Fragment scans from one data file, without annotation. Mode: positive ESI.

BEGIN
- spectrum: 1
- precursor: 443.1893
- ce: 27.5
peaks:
281.1360 : 1.00
443.1844 : 0.65
86.0982 : 0.06
282.1401 : 0.05
END

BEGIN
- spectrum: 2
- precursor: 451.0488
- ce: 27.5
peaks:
451.0486 : 1.00
257.1693 : 0.01
262.8309 : 0.01
114.1089 : 0.01
END

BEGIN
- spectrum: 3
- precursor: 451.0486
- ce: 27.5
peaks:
451.0485 : 1.00
391.0276 : 0.01
433.0416 : 0.01
END

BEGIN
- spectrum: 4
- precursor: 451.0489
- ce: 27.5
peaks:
451.0487 : 1.00
391.0257 : 0.01
84.0814 : 0.01
74.9611 : 0.01
190.9869 : 0.01
122.8306 : 0.01
END

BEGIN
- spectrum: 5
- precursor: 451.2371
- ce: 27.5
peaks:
317.1787 : 1.00
335.1892 : 0.37
56.9657 : 0.23
358.2054 : 0.15
391.2157 : 0.12
318.1821 : 0.06
128.9861 : 0.05
END

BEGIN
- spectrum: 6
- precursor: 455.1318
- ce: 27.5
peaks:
455.1323 : 1.00
147.0441 : 0.12
163.0387 : 0.10
148.0469 : 0.06
274.9745 : 0.05
204.1026 : 0.05
220.0972 : 0.05
70.0659 : 0.05
98.9758 : 0.04
292.9862 : 0.04
292.2002 : 0.03
205.1058 : 0.03
56.8913 : 0.02
268.7026 : 0.02
END

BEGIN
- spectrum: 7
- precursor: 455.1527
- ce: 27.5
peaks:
455.1521 : 1.00
70.0658 : 0.03
274.9767 : 0.03
98.9757 : 0.02
116.9864 : 0.02
72.0816 : 0.02
248.2516 : 0.02
89.0288 : 0.02
END

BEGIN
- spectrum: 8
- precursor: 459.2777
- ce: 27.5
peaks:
328.1829 : 1.00
286.1611 : 0.54
175.1190 : 0.33
70.0659 : 0.31
346.1932 : 0.25
215.0989 : 0.24
173.0771 : 0.23
268.1505 : 0.18
171.1090 : 0.16
60.0564 : 0.14
189.1197 : 0.14
310.1721 : 0.14
238.1395 : 0.12
176.1229 : 0.11
END

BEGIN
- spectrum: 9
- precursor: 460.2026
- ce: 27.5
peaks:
72.0816 : 1.00
118.0866 : 0.81
55.0551 : 0.09
END

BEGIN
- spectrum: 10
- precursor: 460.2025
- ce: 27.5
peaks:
72.0815 : 1.00
118.0865 : 0.88
55.0551 : 0.09
END

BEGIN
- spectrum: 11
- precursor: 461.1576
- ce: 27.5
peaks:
86.0970 : 1.00
84.0814 : 0.69
72.0815 : 0.68
70.0660 : 0.66
107.0494 : 0.53
443.2922 : 0.47
81.0709 : 0.42
131.0857 : 0.36
56.0503 : 0.33
64.0194 : 0.27
79.0551 : 0.27
80.8990 : 0.26
86.0237 : 0.26
60.0302 : 0.25
END

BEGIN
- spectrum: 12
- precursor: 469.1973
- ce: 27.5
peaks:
147.0440 : 1.00
119.0494 : 0.18
275.0914 : 0.11
91.0549 : 0.05
END

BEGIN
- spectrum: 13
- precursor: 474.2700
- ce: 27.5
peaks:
58.0660 : 1.00
474.2696 : 0.44
86.0971 : 0.11
312.2168 : 0.07
END

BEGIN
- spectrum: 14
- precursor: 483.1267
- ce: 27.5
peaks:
483.1263 : 1.00
70.0327 : 0.04
70.0658 : 0.03
133.0646 : 0.03
70.0360 : 0.02
158.1980 : 0.02
END

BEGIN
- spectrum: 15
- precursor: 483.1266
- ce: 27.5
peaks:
483.1269 : 1.00
146.0600 : 0.15
70.0658 : 0.10
110.0713 : 0.07
378.3051 : 0.06
END

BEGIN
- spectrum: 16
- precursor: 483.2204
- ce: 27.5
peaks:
483.2201 : 1.00
321.1111 : 0.01
203.0531 : 0.01
259.0796 : 0.01
321.1681 : 0.01
107.0860 : 0.01
81.0708 : 0.01
147.0442 : 0.01
END

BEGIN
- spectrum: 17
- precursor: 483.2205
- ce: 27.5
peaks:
483.2200 : 1.00
321.1679 : 0.02
109.0651 : 0.01
81.0705 : 0.01
70.0661 : 0.01
END

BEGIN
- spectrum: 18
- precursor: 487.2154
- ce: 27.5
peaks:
487.2150 : 1.00
443.2253 : 0.05
325.1620 : 0.02
END

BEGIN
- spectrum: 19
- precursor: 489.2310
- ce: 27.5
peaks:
489.2307 : 1.00
357.1880 : 0.03
70.0658 : 0.01
86.0971 : 0.01
END

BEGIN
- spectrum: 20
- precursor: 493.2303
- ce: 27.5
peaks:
493.2301 : 1.00
156.9638 : 0.40
124.9377 : 0.27
461.2040 : 0.11
62.9826 : 0.07
212.9902 : 0.03
END

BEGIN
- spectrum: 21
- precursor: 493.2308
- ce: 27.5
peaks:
493.2303 : 1.00
156.9639 : 0.42
124.9377 : 0.26
461.2043 : 0.10
62.9826 : 0.07
212.9903 : 0.04
END

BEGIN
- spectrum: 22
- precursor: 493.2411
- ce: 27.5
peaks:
331.1878 : 1.00
493.2405 : 0.89
END

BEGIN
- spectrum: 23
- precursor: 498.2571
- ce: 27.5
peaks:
437.2039 : 1.00
498.2563 : 0.88
167.9797 : 0.37
124.9377 : 0.34
62.9826 : 0.12
236.1490 : 0.06
185.9904 : 0.04
END

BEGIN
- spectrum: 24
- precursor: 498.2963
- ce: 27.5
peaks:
58.0660 : 1.00
498.2973 : 0.54
128.1072 : 0.28
177.0547 : 0.05
188.0706 : 0.04
END

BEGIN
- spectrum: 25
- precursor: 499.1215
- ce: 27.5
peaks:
499.1190 : 1.00
379.0709 : 0.10
70.0659 : 0.10
223.0270 : 0.08
189.0063 : 0.07
110.9751 : 0.04
98.9756 : 0.04
56.9654 : 0.04
205.0173 : 0.04
131.0491 : 0.03
146.9960 : 0.03
170.9957 : 0.03
192.0388 : 0.03
235.9050 : 0.02
END

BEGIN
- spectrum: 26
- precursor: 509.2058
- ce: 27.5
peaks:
509.2047 : 1.00
172.9379 : 0.02
195.0034 : 0.02
57.0709 : 0.01
81.0706 : 0.01
390.2187 : 0.01
88.9245 : 0.01
346.1807 : 0.01
71.0866 : 0.01
137.0520 : 0.01
204.1912 : 0.01
END

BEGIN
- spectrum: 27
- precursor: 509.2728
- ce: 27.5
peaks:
509.2724 : 1.00
81.0707 : 0.01
93.0709 : 0.01
95.0865 : 0.01
164.9577 : 0.01
END

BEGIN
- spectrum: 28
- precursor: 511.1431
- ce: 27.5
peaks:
349.0894 : 1.00
511.1417 : 0.30
70.0659 : 0.05
END

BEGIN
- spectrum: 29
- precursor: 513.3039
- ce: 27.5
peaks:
513.3034 : 1.00
203.0527 : 0.01
256.2650 : 0.01
67.0550 : 0.01
283.2624 : 0.01
END

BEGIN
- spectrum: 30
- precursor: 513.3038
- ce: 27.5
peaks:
513.3032 : 1.00
512.5032 : 0.01
END

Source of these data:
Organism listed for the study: Pinellia ternata
Acquired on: Q Exactive
Project: Reference metabolome of Pinellia ternata, several tissues, redundant spectra removed
